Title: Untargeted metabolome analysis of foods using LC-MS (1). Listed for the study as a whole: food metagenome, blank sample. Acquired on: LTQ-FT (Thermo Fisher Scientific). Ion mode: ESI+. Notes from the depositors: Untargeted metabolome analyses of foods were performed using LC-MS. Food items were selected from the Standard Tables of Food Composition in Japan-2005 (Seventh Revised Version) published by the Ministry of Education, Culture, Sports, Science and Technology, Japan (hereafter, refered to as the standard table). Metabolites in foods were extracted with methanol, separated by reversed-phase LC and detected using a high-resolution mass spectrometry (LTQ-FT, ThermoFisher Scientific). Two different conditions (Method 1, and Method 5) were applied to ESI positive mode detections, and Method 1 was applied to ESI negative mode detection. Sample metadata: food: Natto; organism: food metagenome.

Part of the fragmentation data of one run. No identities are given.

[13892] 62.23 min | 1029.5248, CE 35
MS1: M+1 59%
| MZ | relative abundance |
| ----- | ----- |
| 972.627 | 10000 |
| 767.423 | 5059 |
| 901.743 | 3047 |
| 1004.038 | 2842 |
| 897.661 | 2491 |
| 980.885 | 2178 |
| 832.498 | 1688 |
| 730.960 | 1644 |
| 739.480 | 1609 |
| 776.890 | 1400 |

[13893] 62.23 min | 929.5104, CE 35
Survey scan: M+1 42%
| MZ | relative abundance |
| ----- | ----- |
| 799.404 | 10000 |
| 668.405 | 6382 |
| 798.302 | 4851 |
| 685.623 | 3948 |
| 765.510 | 2659 |
| 912.776 | 2465 |
| 874.763 | 2296 |
| 756.833 | 2039 |
| 636.315 | 2035 |
| 655.397 | 1995 |

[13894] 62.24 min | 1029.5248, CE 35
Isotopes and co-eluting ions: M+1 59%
| MZ | relative abundance |
| ----- | ----- |
| 768.447 | 10000 |
| 767.537 | 9258 |
| 898.686 | 5229 |
| 723.422 | 5215 |
| 1018.653 | 4568 |
| 865.785 | 3621 |
| 822.826 | 3611 |
| 786.565 | 3308 |
| 454.443 | 3284 |
| 820.957 | 3157 |

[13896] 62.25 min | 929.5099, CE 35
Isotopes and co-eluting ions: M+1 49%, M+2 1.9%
| MZ | relative abundance |
| ----- | ----- |
| 798.599 | 10000 |
| 911.424 | 7734 |
| 685.358 | 5801 |
| 386.424 | 3301 |
| 885.185 | 3274 |
| 871.239 | 3235 |
| 860.743 | 2546 |
| 387.347 | 2460 |
| 523.282 | 2157 |
| 726.557 | 2062 |

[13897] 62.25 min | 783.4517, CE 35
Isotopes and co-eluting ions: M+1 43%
| MZ | relative abundance |
| ----- | ----- |
| 747.012 | 10000 |
| 759.142 | 6777 |
| 755.660 | 6455 |
| 709.783 | 6050 |
| 716.029 | 5527 |
| 364.416 | 4604 |
| 756.956 | 4399 |
| 676.046 | 3745 |
| 669.868 | 3638 |
| 597.618 | 3579 |

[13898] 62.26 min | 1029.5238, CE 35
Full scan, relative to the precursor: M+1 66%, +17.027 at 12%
| MZ | relative abundance |
| ----- | ----- |
| 768.434 | 10000 |
| 950.773 | 9248 |
| 767.414 | 7388 |
| 858.600 | 6958 |
| 1017.749 | 6631 |
| 964.191 | 4583 |
| 363.261 | 3647 |
| 1012.269 | 3521 |
| 899.641 | 3484 |
| 983.157 | 3467 |

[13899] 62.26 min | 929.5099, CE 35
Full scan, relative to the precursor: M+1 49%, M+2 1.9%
| MZ | relative abundance |
| ----- | ----- |
| 798.532 | 10000 |
| 912.669 | 7397 |
| 895.009 | 5811 |
| 686.263 | 4797 |
| 911.653 | 4705 |
| 799.400 | 4587 |
| 781.231 | 3350 |
| 765.596 | 3044 |
| 714.103 | 2830 |
| 623.231 | 2517 |

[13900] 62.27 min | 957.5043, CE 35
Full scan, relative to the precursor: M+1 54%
| MZ | relative abundance |
| ----- | ----- |
| 905.286 | 10000 |
| 917.262 | 9985 |
| 902.788 | 9380 |
| 806.047 | 8564 |
| 938.115 | 7222 |
| 859.061 | 7095 |
| 932.022 | 6733 |
| 899.660 | 6646 |
| 724.554 | 6582 |
| 867.455 | 6558 |

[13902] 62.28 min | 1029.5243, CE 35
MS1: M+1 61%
| MZ | relative abundance |
| ----- | ----- |
| 767.349 | 10000 |
| 768.445 | 8174 |
| 973.760 | 4358 |
| 763.209 | 3767 |
| 621.388 | 3215 |
| 999.383 | 3206 |
| 871.632 | 2573 |
| 802.015 | 2369 |
| 936.351 | 2362 |
| 1012.549 | 2229 |

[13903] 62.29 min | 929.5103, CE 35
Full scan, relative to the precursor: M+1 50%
| MZ | relative abundance |
| ----- | ----- |
| 798.477 | 10000 |
| 911.220 | 6777 |
| 906.935 | 6108 |
| 869.281 | 5815 |
| 797.512 | 5781 |
| 685.473 | 4810 |
| 770.485 | 3552 |
| 791.107 | 3516 |
| 763.534 | 3213 |
| 698.392 | 3113 |

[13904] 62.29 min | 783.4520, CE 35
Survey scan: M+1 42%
| MZ | relative abundance |
| ----- | ----- |
| 652.437 | 10000 |
| 414.382 | 4985 |
| 671.022 | 4819 |
| 736.757 | 4573 |
| 765.580 | 4043 |
| 763.779 | 2988 |
| 659.233 | 2817 |
| 619.897 | 2783 |
| 674.501 | 2764 |
| 647.510 | 2747 |

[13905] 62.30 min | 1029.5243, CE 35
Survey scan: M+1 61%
| MZ | relative abundance |
| ----- | ----- |
| 769.351 | 10000 |
| 360.363 | 6670 |
| 767.656 | 6030 |
| 799.899 | 5269 |
| 674.395 | 5190 |
| 984.306 | 5039 |
| 900.418 | 4580 |
| 996.513 | 3708 |
| 753.878 | 3369 |
| 1013.567 | 3235 |

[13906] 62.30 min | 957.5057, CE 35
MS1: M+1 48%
| MZ | relative abundance |
| ----- | ----- |
| 891.354 | 10000 |
| 930.516 | 9087 |
| 815.392 | 6777 |
| 833.028 | 6431 |
| 859.689 | 5830 |
| 813.004 | 5679 |
| 900.247 | 5488 |
| 943.485 | 5259 |
| 495.504 | 5176 |
| 894.112 | 4971 |

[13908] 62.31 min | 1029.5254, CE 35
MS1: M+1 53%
| MZ | relative abundance |
| ----- | ----- |
| 906.181 | 10000 |
| 768.625 | 5229 |
| 1026.378 | 4163 |
| 1013.860 | 3784 |
| 900.362 | 3120 |
| 959.270 | 3069 |
| 693.004 | 2800 |
| 1012.999 | 2734 |
| 769.511 | 2107 |
| 935.188 | 1812 |

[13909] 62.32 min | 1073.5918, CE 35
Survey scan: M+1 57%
| MZ | relative abundance |
| ----- | ----- |
| 963.769 | 10000 |
| 960.772 | 8770 |
| 1055.234 | 7822 |
| 1008.406 | 7451 |
| 997.412 | 6777 |
| 1010.668 | 5703 |
| 777.672 | 5620 |
| 1031.289 | 4585 |
| 330.272 | 4351 |
| 730.429 | 3721 |

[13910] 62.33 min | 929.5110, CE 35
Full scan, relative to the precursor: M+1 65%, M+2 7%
| MZ | relative abundance |
| ----- | ----- |
| 816.344 | 10000 |
| 916.943 | 8052 |
| 814.931 | 4763 |
| 891.203 | 4526 |
| 666.640 | 4375 |
| 717.555 | 4368 |
| 497.530 | 4341 |
| 903.008 | 4316 |
| 798.629 | 4309 |
| 454.839 | 4260 |

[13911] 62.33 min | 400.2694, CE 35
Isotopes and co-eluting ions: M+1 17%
| MZ | relative abundance |
| ----- | ----- |
| 382.409 | 10000 |
| 364.297 | 6919 |
| 269.063 | 2737 |
| 241.088 | 1368 |
| 381.801 | 825 |
| 346.279 | 630 |
| 283.176 | 521 |
| 272.226 | 360 |
| 277.343 | 327 |
| 255.075 | 318 |

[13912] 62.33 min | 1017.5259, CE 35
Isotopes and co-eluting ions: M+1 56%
| MZ | relative abundance |
| ----- | ----- |
| 896.006 | 10000 |
| 831.889 | 4995 |
| 985.113 | 4990 |
| 995.889 | 4116 |
| 805.649 | 4021 |
| 905.564 | 2996 |
| 743.808 | 2979 |
| 917.150 | 2769 |
| 852.443 | 2732 |
| 903.194 | 2556 |

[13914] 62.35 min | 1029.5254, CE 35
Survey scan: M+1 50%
| MZ | relative abundance |
| ----- | ----- |
| 1008.591 | 10000 |
| 1009.589 | 5850 |
| 954.314 | 4512 |
| 767.629 | 4412 |
| 918.579 | 4380 |
| 1013.792 | 4290 |
| 656.736 | 4143 |
| 769.552 | 3997 |
| 1017.189 | 3923 |
| 884.713 | 3899 |

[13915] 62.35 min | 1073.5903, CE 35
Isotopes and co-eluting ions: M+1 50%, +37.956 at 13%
| MZ | relative abundance |
| ----- | ----- |
| 942.613 | 10000 |
| 990.325 | 9009 |
| 966.649 | 5190 |
| 803.594 | 4172 |
| 743.899 | 3962 |
| 886.021 | 3938 |
| 639.398 | 3923 |
| 842.586 | 3706 |
| 972.313 | 3425 |
| 505.331 | 3162 |

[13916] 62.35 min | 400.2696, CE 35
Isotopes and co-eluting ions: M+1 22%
| MZ | relative abundance |
| ----- | ----- |
| 382.348 | 10000 |
| 364.254 | 5303 |
| 269.164 | 2537 |
| 241.194 | 1100 |
| 255.234 | 338 |
| 259.206 | 305 |
| 283.186 | 252 |
| 295.283 | 217 |

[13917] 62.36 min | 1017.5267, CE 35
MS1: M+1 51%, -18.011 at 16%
| MZ | relative abundance |
| ----- | ----- |
| 1000.737 | 10000 |
| 998.091 | 9072 |
| 896.452 | 8892 |
| 975.085 | 6270 |
| 952.946 | 4507 |
| 988.765 | 4299 |
| 423.263 | 4167 |
| 986.027 | 3826 |
| 886.407 | 3748 |
| 672.357 | 3347 |

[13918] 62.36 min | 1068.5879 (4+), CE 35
| MZ | relative abundance |
| ----- | ----- |
| 1831.426 | 10000 |
| 1952.976 | 9272 |
| 1948.764 | 8057 |
| 1916.168 | 7529 |
| 1947.662 | 6543 |
| 1880.224 | 5435 |
| 1917.473 | 5200 |
| 1972.493 | 5166 |
| 1137.832 | 4995 |
| 1967.006 | 2976 |

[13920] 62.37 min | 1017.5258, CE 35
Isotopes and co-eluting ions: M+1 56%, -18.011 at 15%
| MZ | relative abundance |
| ----- | ----- |
| 951.861 | 10000 |
| 900.252 | 4385 |
| 921.735 | 3455 |
| 675.794 | 2305 |
| 885.944 | 2144 |
| 863.942 | 2003 |
| 494.278 | 1830 |
| 738.625 | 1648 |
| 999.283 | 1499 |
| 641.666 | 1427 |

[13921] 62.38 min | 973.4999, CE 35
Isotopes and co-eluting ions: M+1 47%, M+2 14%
| MZ | relative abundance |
| ----- | ----- |
| 916.359 | 10000 |
| 946.760 | 5938 |
| 908.450 | 5830 |
| 842.249 | 4304 |
| 912.112 | 3948 |
| 631.065 | 3611 |
| 557.458 | 2810 |
| 637.680 | 2795 |
| 948.247 | 2734 |
| 884.752 | 2284 |

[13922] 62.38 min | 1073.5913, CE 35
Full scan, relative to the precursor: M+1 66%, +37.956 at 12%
| MZ | relative abundance |
| ----- | ----- |
| 952.134 | 10000 |
| 1052.013 | 7505 |
| 955.193 | 6235 |
| 960.491 | 4299 |
| 925.861 | 3147 |
| 650.476 | 2998 |
| 958.658 | 2820 |
| 908.124 | 2578 |
| 942.235 | 2546 |
| 696.616 | 2460 |

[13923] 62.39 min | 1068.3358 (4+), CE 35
| MZ | relative abundance |
| ----- | ----- |
| 1884.681 | 10000 |
| 1995.779 | 9126 |
| 1994.911 | 5400 |
| 1986.447 | 5337 |
| 1984.366 | 4080 |
| 1930.082 | 3130 |
| 1809.665 | 2678 |
| 1981.925 | 2583 |
| 1975.547 | 2527 |
| 1962.942 | 1877 |

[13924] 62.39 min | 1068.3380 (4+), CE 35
| MZ | relative abundance |
| ----- | ----- |
| 1945.232 | 10000 |
| 1985.018 | 9482 |
| 1374.854 | 2913 |
| 1916.019 | 2869 |
| 1938.936 | 2869 |
| 1993.611 | 2522 |
| 1902.452 | 2333 |
| 1885.446 | 2213 |
| 1982.045 | 2134 |
| 1944.475 | 1995 |

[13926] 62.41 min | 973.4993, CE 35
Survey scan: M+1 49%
| MZ | relative abundance |
| ----- | ----- |
| 613.229 | 10000 |
| 923.753 | 6392 |
| 455.341 | 4519 |
| 819.717 | 2891 |
| 822.893 | 2522 |
| 884.456 | 2428 |
| 437.485 | 2241 |
| 574.580 | 2141 |
| 883.761 | 1979 |
| 898.833 | 1703 |

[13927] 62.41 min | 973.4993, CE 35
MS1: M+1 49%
| MZ | relative abundance |
| ----- | ----- |
| 455.338 | 10000 |
| 614.503 | 8613 |
| 885.010 | 8325 |
| 613.392 | 7930 |
| 906.410 | 7593 |
| 811.110 | 6484 |
| 938.828 | 5479 |
| 649.120 | 4736 |
| 866.416 | 4395 |
| 631.081 | 4338 |

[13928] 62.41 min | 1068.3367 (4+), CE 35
| MZ | relative abundance |
| ----- | ----- |
| 1993.078 | 10000 |
| 1973.008 | 2617 |
| 1955.494 | 2524 |
| 1981.230 | 2502 |
| 1901.781 | 839 |
| 1999.302 | 794 |
| 1932.355 | 781 |
| 1965.838 | 606 |
| 1998.549 | 547 |
| 1988.604 | 499 |

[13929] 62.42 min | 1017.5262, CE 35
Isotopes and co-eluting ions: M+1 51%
| MZ | relative abundance |
| ----- | ----- |
| 985.297 | 10000 |
| 989.250 | 8398 |
| 917.084 | 7793 |
| 951.981 | 4993 |
| 1000.280 | 4700 |
| 926.817 | 4424 |
| 973.781 | 4275 |
| 969.534 | 3796 |
| 858.620 | 3318 |
| 871.893 | 3096 |

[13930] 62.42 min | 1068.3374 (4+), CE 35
| MZ | relative abundance |
| ----- | ----- |
| 1964.143 | 10000 |
| 1993.602 | 7236 |
| 1902.980 | 4424 |
| 1890.526 | 4189 |
| 1985.844 | 3750 |
| 1983.193 | 2830 |
| 1956.226 | 2812 |
| 1946.128 | 2590 |
| 1972.394 | 2522 |
| 1928.410 | 2146 |

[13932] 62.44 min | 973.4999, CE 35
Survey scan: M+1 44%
| MZ | relative abundance |
| ----- | ----- |
| 867.489 | 10000 |
| 431.068 | 5391 |
| 696.454 | 4414 |
| 813.664 | 4324 |
| 773.796 | 3865 |
| 413.225 | 3838 |
| 572.628 | 3677 |
| 831.935 | 2981 |
| 594.030 | 2961 |
| 946.269 | 2603 |

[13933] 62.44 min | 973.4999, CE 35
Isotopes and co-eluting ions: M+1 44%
| MZ | relative abundance |
| ----- | ----- |
| 613.345 | 10000 |
| 455.216 | 7876 |
| 630.937 | 7451 |
| 843.415 | 5449 |
| 759.880 | 3689 |
| 810.517 | 3635 |
| 767.014 | 3538 |
| 614.039 | 3506 |
| 808.576 | 3389 |
| 552.489 | 2944 |

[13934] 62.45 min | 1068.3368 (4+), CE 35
| MZ | relative abundance |
| ----- | ----- |
| 1987.874 | 10000 |
| 1985.335 | 2874 |
| 1964.261 | 2668 |
| 1995.337 | 1869 |
| 1843.353 | 1819 |
| 1375.279 | 1815 |
| 1509.073 | 1775 |
| 1989.797 | 1729 |
| 1948.240 | 1693 |
| 1376.260 | 1665 |

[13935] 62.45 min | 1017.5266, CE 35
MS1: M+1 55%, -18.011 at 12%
| MZ | relative abundance |
| ----- | ----- |
| 999.823 | 10000 |
| 973.816 | 5771 |
| 903.971 | 5703 |
| 665.318 | 5679 |
| 489.450 | 4924 |
| 925.947 | 3123 |
| 663.597 | 2917 |
| 861.524 | 2913 |
| 839.316 | 2769 |
| 506.731 | 2742 |

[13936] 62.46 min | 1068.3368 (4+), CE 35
| MZ | relative abundance |
| ----- | ----- |
| 1986.583 | 10000 |
| 1992.867 | 6846 |
| 1874.060 | 5908 |
| 1977.278 | 4729 |
| 1913.668 | 4709 |
| 1823.411 | 3325 |
| 1962.091 | 2666 |
| 1872.257 | 2223 |
| 1996.679 | 1959 |
| 1374.917 | 1952 |

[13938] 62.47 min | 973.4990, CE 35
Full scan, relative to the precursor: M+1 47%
| MZ | relative abundance |
| ----- | ----- |
| 455.437 | 10000 |
| 630.931 | 6899 |
| 613.365 | 6812 |
| 960.319 | 5894 |
| 842.659 | 4917 |
| 941.993 | 4573 |
| 933.652 | 4346 |
| 906.005 | 4211 |
| 958.346 | 3748 |
| 916.660 | 3652 |

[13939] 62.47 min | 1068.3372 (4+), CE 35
| MZ | relative abundance |
| ----- | ----- |
| 1968.614 | 10000 |
| 1951.054 | 7144 |
| 1938.924 | 5562 |
| 1925.421 | 2118 |
| 1981.771 | 1362 |
| 1998.275 | 1179 |
| 1375.900 | 1014 |
| 1788.954 | 977 |
| 1917.166 | 815 |
| 1996.552 | 783 |

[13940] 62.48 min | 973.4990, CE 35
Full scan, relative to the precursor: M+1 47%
| MZ | relative abundance |
| ----- | ----- |
| 919.932 | 10000 |
| 844.596 | 7969 |
| 961.198 | 7075 |
| 943.019 | 7007 |
| 900.295 | 5435 |
| 928.615 | 5273 |
| 937.288 | 5137 |
| 756.868 | 4885 |
| 843.611 | 4363 |
| 825.985 | 4175 |

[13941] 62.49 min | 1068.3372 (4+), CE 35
| MZ | relative abundance |
| ----- | ----- |
| 1971.376 | 10000 |
| 1974.392 | 7012 |
| 1995.090 | 4778 |
| 1953.891 | 1907 |
| 1959.250 | 1439 |
| 1899.104 | 1387 |
| 1913.128 | 1192 |
| 1375.454 | 1026 |
| 1956.799 | 1021 |
| 1374.730 | 998 |

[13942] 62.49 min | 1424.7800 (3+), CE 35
| MZ | relative abundance |
| ----- | ----- |
| 1905.242 | 10000 |
| 1996.584 | 7256 |
| 1983.547 | 5195 |
| 1973.657 | 3076 |
| 1978.417 | 2935 |
| 1992.407 | 2368 |
| 1928.646 | 2188 |
| 1919.085 | 2152 |
| 1915.255 | 1978 |
| 1949.735 | 1184 |

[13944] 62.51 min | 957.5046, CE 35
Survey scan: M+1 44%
| MZ | relative abundance |
| ----- | ----- |
| 862.992 | 10000 |
| 371.134 | 8604 |
| 809.801 | 7681 |
| 897.052 | 7295 |
| 895.527 | 6475 |
| 843.847 | 3975 |
| 943.744 | 3857 |
| 897.875 | 3679 |
| 929.575 | 3596 |
| 725.830 | 3582 |

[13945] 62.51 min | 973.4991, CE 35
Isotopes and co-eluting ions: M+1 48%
| MZ | relative abundance |
| ----- | ----- |
| 957.199 | 10000 |
| 706.100 | 8027 |
| 865.369 | 7446 |
| 736.260 | 7007 |
| 614.458 | 6885 |
| 843.370 | 6841 |
| 457.186 | 6821 |
| 910.278 | 6577 |
| 844.533 | 5503 |
| 965.857 | 4934 |

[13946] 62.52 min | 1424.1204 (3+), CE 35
| MZ | relative abundance |
| ----- | ----- |
| 1994.336 | 10000 |
| 1988.515 | 2395 |
| 1912.733 | 1327 |
| 1919.611 | 1235 |
| 1979.223 | 1172 |
| 1977.004 | 956 |
| 1952.962 | 668 |
| 1905.204 | 626 |
| 1980.891 | 614 |
| 1928.419 | 512 |

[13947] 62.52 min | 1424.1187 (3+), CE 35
| MZ | relative abundance |
| ----- | ----- |
| 1946.364 | 10000 |
| 1994.515 | 8608 |
| 1887.341 | 6641 |
| 1921.031 | 3608 |
| 1981.593 | 3035 |
| 1908.429 | 2559 |
| 1986.624 | 2345 |
| 1991.325 | 2203 |
| 1971.890 | 2190 |
| 1935.007 | 2047 |

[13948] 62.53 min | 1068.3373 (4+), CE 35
| MZ | relative abundance |
| ----- | ----- |
| 1995.787 | 10000 |
| 1913.191 | 8052 |
| 1952.217 | 4946 |
| 1945.455 | 4192 |
| 1993.277 | 3892 |
| 1978.672 | 3711 |
| 1138.223 | 2158 |
| 1983.521 | 2092 |
| 1937.469 | 1771 |
| 1324.924 | 1741 |

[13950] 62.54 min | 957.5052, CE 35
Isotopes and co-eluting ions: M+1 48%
| MZ | relative abundance |
| ----- | ----- |
| 795.801 | 10000 |
| 720.244 | 8735 |
| 844.310 | 8574 |
| 900.225 | 7461 |
| 895.578 | 7393 |
| 710.827 | 7207 |
| 599.731 | 6641 |
| 901.732 | 6089 |
| 819.103 | 5923 |
| 679.520 | 5737 |

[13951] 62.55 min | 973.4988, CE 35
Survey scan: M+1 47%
| MZ | relative abundance |
| ----- | ----- |
| 844.578 | 10000 |
| 730.798 | 9224 |
| 957.398 | 7231 |
| 843.612 | 6929 |
| 816.595 | 6831 |
| 896.558 | 6045 |
| 811.780 | 5645 |
| 958.220 | 5635 |
| 810.489 | 5459 |
| 736.111 | 5029 |

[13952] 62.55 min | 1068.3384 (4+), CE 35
| MZ | relative abundance |
| ----- | ----- |
| 1983.904 | 10000 |
| 1989.924 | 8579 |
| 1979.337 | 7129 |
| 1856.819 | 4636 |
| 1187.046 | 2554 |
| 1950.980 | 2258 |
| 1999.863 | 2064 |
| 1138.052 | 2058 |
| 1374.969 | 1788 |
| 1273.539 | 1766 |

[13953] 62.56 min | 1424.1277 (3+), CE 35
| MZ | relative abundance |
| ----- | ----- |
| 1979.896 | 10000 |
| 1960.913 | 4392 |
| 1906.887 | 4055 |
| 1998.403 | 3618 |
| 1780.900 | 2749 |
| 1981.358 | 2703 |
| 1925.210 | 2419 |
| 1921.764 | 2363 |
| 1872.025 | 1993 |
| 1986.823 | 1511 |

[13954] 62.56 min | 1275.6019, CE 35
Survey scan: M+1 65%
| MZ | relative abundance |
| ----- | ----- |
| 1143.724 | 10000 |
| 1128.560 | 8755 |
| 1202.505 | 8154 |
| 1173.404 | 7661 |
| 1212.908 | 7417 |
| 1161.241 | 6382 |
| 521.292 | 6064 |
| 932.682 | 5586 |
| 1103.821 | 5356 |
| 935.101 | 5225 |

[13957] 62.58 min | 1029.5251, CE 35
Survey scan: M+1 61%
| MZ | relative abundance |
| ----- | ----- |
| 978.739 | 10000 |
| 955.432 | 9189 |
| 954.693 | 8618 |
| 940.943 | 6431 |
| 705.229 | 6162 |
| 767.374 | 6011 |
| 719.406 | 5649 |
| 784.847 | 5210 |
| 856.763 | 4355 |
| 976.606 | 3777 |

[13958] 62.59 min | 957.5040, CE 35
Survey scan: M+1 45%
| MZ | relative abundance |
| ----- | ----- |
| 784.030 | 10000 |
| 826.584 | 9990 |
| 926.323 | 9688 |
| 614.460 | 9526 |
| 745.818 | 8984 |
| 918.277 | 7939 |
| 863.767 | 7896 |
| 899.917 | 7749 |
| 620.403 | 7505 |
| 852.844 | 7134 |

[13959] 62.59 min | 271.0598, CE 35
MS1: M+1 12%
| MZ | relative abundance |
| ----- | ----- |
| 243.133 | 10000 |
| 153.009 | 9360 |
| 215.118 | 9263 |
| 253.059 | 6943 |
| 149.024 | 3298 |
| 224.996 | 2307 |
| 145.020 | 1874 |
| 159.072 | 1558 |
| 187.025 | 999 |
| 244.166 | 829 |

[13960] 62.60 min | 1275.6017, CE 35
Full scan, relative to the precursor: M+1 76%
| MZ | relative abundance |
| ----- | ----- |
| 978.185 | 10000 |
| 865.429 | 7959 |
| 1257.297 | 5840 |
| 1157.826 | 5713 |
| 696.332 | 5132 |
| 836.824 | 4392 |
| 852.629 | 4348 |
| 647.697 | 4075 |
| 1122.088 | 4033 |
| 589.549 | 3281 |

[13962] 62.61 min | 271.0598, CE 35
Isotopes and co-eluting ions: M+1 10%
| MZ | relative abundance |
| ----- | ----- |
| 243.060 | 10000 |
| 215.135 | 8604 |
| 152.894 | 8154 |
| 253.125 | 5811 |
| 148.983 | 3135 |
| 158.984 | 1754 |
| 144.990 | 1746 |
| 225.034 | 1168 |
| 187.060 | 804 |
| 244.139 | 715 |

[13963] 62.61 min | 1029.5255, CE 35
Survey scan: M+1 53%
| MZ | relative abundance |
| ----- | ----- |
| 767.463 | 10000 |
| 1011.301 | 4102 |
| 864.312 | 2015 |
| 984.724 | 1826 |
| 797.677 | 1536 |
| 931.623 | 1519 |
| 477.349 | 1425 |
| 915.877 | 1289 |
| 753.577 | 1221 |
| 620.615 | 1106 |

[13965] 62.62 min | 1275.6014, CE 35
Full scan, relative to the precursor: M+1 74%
| MZ | relative abundance |
| ----- | ----- |
| 1222.278 | 10000 |
| 1012.532 | 8848 |
| 868.023 | 7534 |
| 1086.810 | 6343 |
| 1162.725 | 5806 |
| 1256.627 | 4819 |
| 1088.403 | 4519 |
| 1032.455 | 4495 |
| 980.718 | 3982 |
| 1145.738 | 3855 |

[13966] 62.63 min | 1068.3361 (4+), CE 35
| MZ | relative abundance |
| ----- | ----- |
| 1990.004 | 10000 |
| 1979.048 | 4563 |
| 1233.404 | 2152 |
| 1138.046 | 2095 |
| 1971.796 | 1816 |
| 1375.602 | 1682 |
| 1965.990 | 1547 |
| 1985.926 | 1490 |
| 1985.306 | 1461 |
| 1325.083 | 1416 |

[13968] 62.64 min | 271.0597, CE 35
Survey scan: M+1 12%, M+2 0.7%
| MZ | relative abundance |
| ----- | ----- |
| 243.062 | 10000 |
| 152.922 | 9131 |
| 215.112 | 8853 |
| 253.056 | 5938 |
| 149.051 | 3164 |
| 158.999 | 2109 |
| 225.132 | 1744 |
| 145.025 | 1630 |
| 187.110 | 1063 |
| 254.006 | 764 |

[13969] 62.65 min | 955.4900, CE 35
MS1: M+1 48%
| MZ | relative abundance |
| ----- | ----- |
| 944.717 | 10000 |
| 910.533 | 8223 |
| 824.291 | 7036 |
| 930.056 | 5381 |
| 814.608 | 4512 |
| 855.287 | 3867 |
| 858.959 | 3792 |
| 823.568 | 3418 |
| 635.103 | 3164 |
| 808.707 | 2803 |

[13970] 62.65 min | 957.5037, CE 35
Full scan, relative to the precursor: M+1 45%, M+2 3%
| MZ | relative abundance |
| ----- | ----- |
| 826.337 | 10000 |
| 799.054 | 6201 |
| 845.234 | 5625 |
| 800.940 | 5576 |
| 843.768 | 5093 |
| 679.541 | 4067 |
| 880.316 | 3945 |
| 805.837 | 3821 |
| 840.603 | 2986 |
| 941.199 | 2937 |

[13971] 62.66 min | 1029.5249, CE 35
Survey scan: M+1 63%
| MZ | relative abundance |
| ----- | ----- |
| 884.880 | 10000 |
| 767.513 | 6108 |
| 801.407 | 5981 |
| 1011.149 | 5542 |
| 844.641 | 4756 |
| 906.642 | 4731 |
| 739.799 | 4707 |
| 588.533 | 4578 |
| 722.147 | 4482 |
| 689.184 | 4312 |

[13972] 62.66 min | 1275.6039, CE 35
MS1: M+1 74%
| MZ | relative abundance |
| ----- | ----- |
| 1242.070 | 10000 |
| 1175.241 | 7139 |
| 1167.122 | 6133 |
| 1208.954 | 5576 |
| 933.663 | 4604 |
| 801.050 | 4016 |
| 1096.454 | 3657 |
| 1000.726 | 3467 |
| 1182.593 | 3350 |
| 866.098 | 3179 |

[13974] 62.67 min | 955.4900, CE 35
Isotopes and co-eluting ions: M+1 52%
| MZ | relative abundance |
| ----- | ----- |
| 676.384 | 10000 |
| 630.431 | 8950 |
| 775.780 | 8057 |
| 638.825 | 5840 |
| 680.713 | 4792 |
| 742.508 | 4070 |
| 513.247 | 3901 |
| 936.965 | 3875 |
| 937.783 | 3850 |
| 569.382 | 3704 |

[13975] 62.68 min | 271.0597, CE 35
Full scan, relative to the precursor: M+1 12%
| MZ | relative abundance |
| ----- | ----- |
| 153.011 | 10000 |
| 216.118 | 8459 |
| 244.127 | 7729 |
| 254.168 | 6047 |
| 215.012 | 5826 |
| 243.092 | 4606 |
| 154.062 | 4115 |
| 253.110 | 3018 |
| 148.921 | 2269 |
| 159.054 | 1891 |

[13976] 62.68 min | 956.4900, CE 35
| MZ | relative abundance |
| ----- | ----- |
| 899.786 | 10000 |
| 924.325 | 9717 |
| 938.600 | 7163 |
| 928.427 | 6582 |
| 842.947 | 5200 |
| 877.687 | 4810 |
| 786.605 | 4255 |
| 811.137 | 4177 |
| 839.348 | 3987 |
| 920.112 | 3850 |

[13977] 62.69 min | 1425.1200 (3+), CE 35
| MZ | relative abundance |
| ----- | ----- |
| 1997.486 | 10000 |
| 1974.052 | 7437 |
| 1966.172 | 7139 |
| 1982.021 | 6099 |
| 1779.978 | 3608 |
| 1706.548 | 3223 |
| 1799.864 | 2996 |
| 1685.245 | 2993 |
| 1634.217 | 2793 |
| 1601.320 | 2388 |

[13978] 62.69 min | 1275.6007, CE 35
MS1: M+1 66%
| MZ | relative abundance |
| ----- | ----- |
| 1037.254 | 10000 |
| 1262.058 | 5522 |
| 1139.150 | 5073 |
| 1201.079 | 5059 |
| 1144.294 | 4209 |
| 1138.467 | 4089 |
| 1188.298 | 3838 |
| 1158.210 | 3833 |
| 1073.704 | 3586 |
| 956.593 | 3552 |

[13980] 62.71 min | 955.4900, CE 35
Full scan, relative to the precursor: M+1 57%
| MZ | relative abundance |
| ----- | ----- |
| 823.687 | 10000 |
| 926.536 | 9180 |
| 933.860 | 7368 |
| 923.067 | 6895 |
| 710.778 | 5210 |
| 899.135 | 5059 |
| 937.254 | 4539 |
| 938.282 | 3809 |
| 793.747 | 3369 |
| 638.448 | 3284 |

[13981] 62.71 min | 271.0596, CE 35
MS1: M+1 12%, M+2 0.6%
| MZ | relative abundance |
| ----- | ----- |
| 152.938 | 10000 |
| 244.079 | 7828 |
| 215.056 | 7201 |
| 243.084 | 6897 |
| 216.061 | 6280 |
| 254.098 | 5546 |
| 153.972 | 4409 |
| 253.018 | 3384 |
| 148.997 | 2830 |
| 144.985 | 1726 |

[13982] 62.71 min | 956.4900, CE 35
| MZ | relative abundance |
| ----- | ----- |
| 899.534 | 10000 |
| 917.302 | 4287 |
| 939.221 | 3374 |
| 938.553 | 3149 |
| 824.970 | 2910 |
| 780.264 | 2487 |
| 580.339 | 2357 |
| 898.217 | 2052 |
| 711.375 | 2042 |
| 865.852 | 1780 |

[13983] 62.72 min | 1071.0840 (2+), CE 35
| MZ | relative abundance |
| ----- | ----- |
| 1971.683 | 10000 |
| 1987.688 | 7173 |
| 1428.812 | 5273 |
| 1931.386 | 4509 |
| 860.351 | 4397 |
| 885.591 | 4250 |
| 1909.146 | 3616 |
| 713.186 | 2910 |
| 1281.792 | 2852 |
| 1989.637 | 2512 |

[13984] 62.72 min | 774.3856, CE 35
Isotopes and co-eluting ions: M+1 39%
| MZ | relative abundance |
| ----- | ----- |
| 512.292 | 10000 |
| 365.197 | 3042 |
| 410.241 | 1958 |
| 337.271 | 712 |
| 347.120 | 503 |
| 494.306 | 421 |
| 263.332 | 229 |
| 756.510 | 202 |

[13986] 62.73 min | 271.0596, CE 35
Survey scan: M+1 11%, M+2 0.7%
| MZ | relative abundance |
| ----- | ----- |
| 244.068 | 10000 |
| 216.078 | 9604 |
| 152.935 | 7734 |
| 254.187 | 6646 |
| 153.972 | 5576 |
| 243.036 | 3289 |
| 215.046 | 3237 |
| 226.120 | 1991 |
| 148.999 | 1744 |
| 159.017 | 1616 |

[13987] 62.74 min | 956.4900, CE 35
| MZ | relative abundance |
| ----- | ----- |
| 938.491 | 10000 |
| 593.530 | 9956 |
| 899.290 | 9707 |
| 695.302 | 9453 |
| 809.577 | 9287 |
| 710.285 | 7026 |
| 843.594 | 6904 |
| 862.497 | 6899 |
| 871.711 | 5630 |
| 824.625 | 5400 |

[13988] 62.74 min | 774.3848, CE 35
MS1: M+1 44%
| MZ | relative abundance |
| ----- | ----- |
| 512.209 | 10000 |
| 365.237 | 2477 |
| 410.229 | 1932 |
| 337.245 | 724 |
| 347.154 | 393 |
| 494.272 | 326 |
| 263.229 | 217 |
| 756.295 | 207 |

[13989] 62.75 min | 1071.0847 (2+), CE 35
| MZ | relative abundance |
| ----- | ----- |
| 1996.347 | 10000 |
| 1979.996 | 4058 |
| 1428.836 | 3921 |
| 1905.478 | 3789 |
| 1988.663 | 3552 |
| 885.597 | 3494 |
| 1847.920 | 3293 |
| 860.257 | 3066 |
| 1281.908 | 2437 |
| 1986.998 | 2329 |

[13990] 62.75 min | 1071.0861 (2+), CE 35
| MZ | relative abundance |
| ----- | ----- |
| 1988.045 | 10000 |
| 1969.012 | 7646 |
| 1989.959 | 5850 |
| 1053.677 | 4565 |
| 1995.799 | 3035 |
| 1027.631 | 2278 |
| 1054.673 | 2146 |
| 1931.880 | 1760 |
| 1985.769 | 1500 |
| 1990.815 | 1471 |

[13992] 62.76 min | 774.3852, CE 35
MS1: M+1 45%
| MZ | relative abundance |
| ----- | ----- |
| 512.210 | 10000 |
| 365.130 | 2625 |
| 410.311 | 1835 |
| 337.237 | 657 |
| 347.199 | 468 |
| 494.287 | 317 |
| 263.183 | 315 |
| 756.125 | 256 |

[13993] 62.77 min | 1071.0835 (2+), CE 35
| MZ | relative abundance |
| ----- | ----- |
| 1965.242 | 10000 |
| 1053.643 | 2971 |
| 1997.063 | 1779 |
| 1971.799 | 1707 |
| 1027.791 | 1593 |
| 1910.486 | 1550 |
| 1958.242 | 1351 |
| 1054.542 | 1322 |
| 1992.577 | 1147 |
| 1975.579 | 1034 |

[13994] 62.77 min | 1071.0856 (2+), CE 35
| MZ | relative abundance |
| ----- | ----- |
| 1962.900 | 10000 |
| 1053.645 | 2189 |
| 1982.670 | 2112 |
| 1955.280 | 1965 |
| 1997.692 | 1915 |
| 1908.905 | 1597 |
| 1995.687 | 1366 |
| 1913.868 | 1160 |
| 1996.978 | 1061 |
| 1822.146 | 1038 |

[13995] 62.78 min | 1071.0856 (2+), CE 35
| MZ | relative abundance |
| ----- | ----- |
| 885.942 | 10000 |
| 1970.438 | 6978 |
| 1925.410 | 6616 |
| 1968.305 | 6016 |
| 1429.915 | 5645 |
| 860.303 | 5171 |
| 1871.034 | 5010 |
| 1428.849 | 3535 |
| 1282.887 | 3359 |
| 1875.373 | 3293 |

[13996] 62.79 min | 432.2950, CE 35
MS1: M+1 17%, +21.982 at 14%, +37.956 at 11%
| MZ | relative abundance |
| ----- | ----- |
| 414.350 | 10000 |
| 396.282 | 5049 |
| 378.380 | 817 |
| 284.151 | 452 |

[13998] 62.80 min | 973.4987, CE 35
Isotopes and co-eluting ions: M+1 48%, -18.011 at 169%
| MZ | relative abundance |
| ----- | ----- |
| 923.366 | 10000 |
| 613.380 | 7769 |
| 854.660 | 5957 |
| 955.099 | 5034 |
| 861.489 | 3357 |
| 886.863 | 3198 |
| 709.066 | 3108 |
| 630.780 | 2788 |
| 860.097 | 2632 |
| 731.213 | 2285 |

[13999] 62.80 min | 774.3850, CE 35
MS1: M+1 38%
| MZ | relative abundance |
| ----- | ----- |
| 512.208 | 10000 |
| 513.300 | 3398 |
| 365.147 | 2688 |
| 410.261 | 2190 |
| 337.161 | 657 |
| 366.141 | 600 |
| 411.351 | 577 |
| 347.227 | 457 |
| 494.239 | 420 |
| 263.189 | 289 |

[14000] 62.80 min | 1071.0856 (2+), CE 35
| MZ | relative abundance |
| ----- | ----- |
| 1053.545 | 10000 |
| 1954.160 | 7534 |
| 1990.467 | 6621 |
| 1054.668 | 5454 |
| 1027.558 | 4111 |
| 1964.518 | 3757 |
| 860.493 | 3701 |
| 1950.010 | 3430 |
| 1953.108 | 3047 |
| 1971.188 | 2559 |

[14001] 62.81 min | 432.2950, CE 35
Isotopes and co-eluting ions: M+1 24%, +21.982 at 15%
| MZ | relative abundance |
| ----- | ----- |
| 414.276 | 10000 |
| 396.350 | 5112 |
| 378.273 | 838 |
| 284.198 | 393 |
| 304.296 | 272 |

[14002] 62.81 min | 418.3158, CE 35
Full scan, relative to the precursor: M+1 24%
| MZ | relative abundance |
| ----- | ----- |
| 400.247 | 10000 |
| 382.355 | 410 |
| 287.012 | 324 |

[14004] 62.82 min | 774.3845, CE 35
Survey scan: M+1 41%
| MZ | relative abundance |
| ----- | ----- |
| 512.235 | 10000 |
| 513.247 | 3445 |
| 365.144 | 2629 |
| 410.282 | 2262 |
| 337.251 | 793 |
| 366.250 | 716 |
| 411.264 | 569 |
| 347.146 | 491 |
| 494.226 | 340 |
| 263.113 | 325 |

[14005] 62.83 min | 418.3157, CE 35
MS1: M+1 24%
| MZ | relative abundance |
| ----- | ----- |
| 400.289 | 10000 |
| 382.401 | 488 |
| 287.056 | 305 |

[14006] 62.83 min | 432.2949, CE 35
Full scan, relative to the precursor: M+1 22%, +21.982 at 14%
| MZ | relative abundance |
| ----- | ----- |
| 414.416 | 10000 |
| 396.321 | 5625 |
| 413.799 | 930 |
| 378.370 | 693 |
| 284.237 | 578 |

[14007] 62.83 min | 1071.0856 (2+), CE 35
| MZ | relative abundance |
| ----- | ----- |
| 1977.849 | 10000 |
| 1997.060 | 5732 |
| 1993.465 | 3606 |
| 1988.922 | 3164 |
| 885.966 | 3125 |
| 1974.777 | 2949 |
| 1989.892 | 2400 |
| 1903.914 | 1674 |
| 1979.602 | 1643 |
| 1282.800 | 1593 |

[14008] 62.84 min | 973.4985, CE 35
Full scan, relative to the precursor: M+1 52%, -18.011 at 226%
| MZ | relative abundance |
| ----- | ----- |
| 842.526 | 10000 |
| 613.312 | 9180 |
| 876.534 | 8657 |
| 631.107 | 6948 |
| 686.524 | 5620 |
| 811.111 | 5522 |
| 630.436 | 5171 |
| 437.654 | 4722 |
| 724.531 | 4626 |
| 929.516 | 4619 |

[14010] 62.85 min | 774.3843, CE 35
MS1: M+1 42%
| MZ | relative abundance |
| ----- | ----- |
| 512.223 | 10000 |
| 513.306 | 6895 |
| 365.121 | 2820 |
| 410.248 | 2321 |
| 366.181 | 1220 |
| 411.308 | 917 |
| 337.124 | 652 |
| 347.143 | 513 |
| 494.153 | 379 |
| 338.226 | 378 |

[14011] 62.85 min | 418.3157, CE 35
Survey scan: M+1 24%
| MZ | relative abundance |
| ----- | ----- |
| 400.279 | 10000 |
| 382.355 | 510 |
| 287.114 | 475 |

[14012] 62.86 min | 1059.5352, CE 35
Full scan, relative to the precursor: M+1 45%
| MZ | relative abundance |
| ----- | ----- |
| 1006.717 | 10000 |
| 997.539 | 9438 |
| 1044.454 | 7305 |
| 1041.891 | 6509 |
| 937.015 | 5410 |
| 429.110 | 4827 |
| 917.653 | 4004 |
| 907.831 | 3911 |
| 845.443 | 3457 |
| 813.397 | 3210 |

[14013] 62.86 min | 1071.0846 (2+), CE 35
| MZ | relative abundance |
| ----- | ----- |
| 1991.473 | 10000 |
| 1971.119 | 7075 |
| 886.007 | 4563 |
| 1981.994 | 3887 |
| 1940.790 | 3479 |
| 1959.875 | 3396 |
| 1932.107 | 2627 |
| 1952.835 | 2485 |
| 1429.963 | 2401 |
| 860.290 | 1931 |
